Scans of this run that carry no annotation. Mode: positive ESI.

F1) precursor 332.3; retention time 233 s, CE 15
50.3 4
52.1 4
65.2 5
69.8 5
71.1 6
87.8 4
91.1 34
123.0 7
134.2 5
139.0 4
150.8 5
188.3 4
191.0 5
198.5 5
201.0 5
204.8 6
220.6 6
222.3 4
240.3 58
241.3 6
261.1 4
332.3 100

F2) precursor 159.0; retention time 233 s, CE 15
83.0 36
87.0 45
94.2 50
117.0 100
145.2 38
159.0 69

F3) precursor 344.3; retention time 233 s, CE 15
85.0 64
100.7 27
125.1 16
135.1 26
151.1 39
191.1 18
197.0 14
261.1 15
273.1 28
300.1 24
302.5 15
302.7 28
303.6 14
307.6 19
328.0 17
344.3 100

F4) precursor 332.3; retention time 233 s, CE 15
91.1 32
92.1 3
137.0 2
138.9 15
141.0 2
165.0 2
181.0 2
185.0 2
189.3 2
203.0 5
219.0 7
226.0 2
240.3 73
240.6 2
240.8 3
241.3 9
243.3 2
245.4 2
261.1 5
285.1 2
289.1 2
332.3 100

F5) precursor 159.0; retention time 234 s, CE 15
85.0 63
117.0 100

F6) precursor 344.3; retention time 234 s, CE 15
75.0 16
85.0 100
93.4 30
136.1 34
155.0 25
165.0 22
172.9 25
176.1 34
201.2 16
242.1 17
285.2 25
328.0 17
328.1 16
328.2 27
344.3 91

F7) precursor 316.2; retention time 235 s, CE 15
52.6 5
64.9 3
82.0 4
84.1 5
84.5 4
85.0 100
86.0 6
86.1 4
95.1 9
97.6 5
112.9 5
121.3 4
129.1 7
134.2 4
144.1 21
160.1 5
214.2 7
228.8 4
257.2 5
279.6 4
290.4 4
316.2 66

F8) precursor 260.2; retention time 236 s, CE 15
68.5 3
69.0 3
71.1 3
80.5 2
84.9 2
85.0 100
99.1 3
144.1 11
145.1 2
163.0 3
203.9 4
249.1 3
253.0 4
260.2 32

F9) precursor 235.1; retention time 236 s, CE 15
91.1 71
102.8 63
135.0 56
140.9 66
150.9 57
165.0 43
218.0 60
228.1 69
233.3 100

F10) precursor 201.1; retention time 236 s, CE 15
71.0 83
80.0 95
101.0 57
113.0 81
117.0 69
141.0 100
159.0 55
161.0 38

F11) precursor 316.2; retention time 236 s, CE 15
85.0 84
85.3 3
86.0 3
116.5 2
117.1 3
144.1 25
144.5 2
200.7 2
203.1 2
247.3 2
257.2 5
258.2 2
300.1 2
303.7 4
316.2 100

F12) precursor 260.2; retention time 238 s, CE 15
52.8 2
60.1 3
71.1 3
85.0 100
99.1 6
100.1 4
144.1 16
144.1 18
145.1 6
145.1 3
149.1 3
167.5 2
201.0 4
201.1 3
260.2 44

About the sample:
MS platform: Waters SYNAPT G2-S
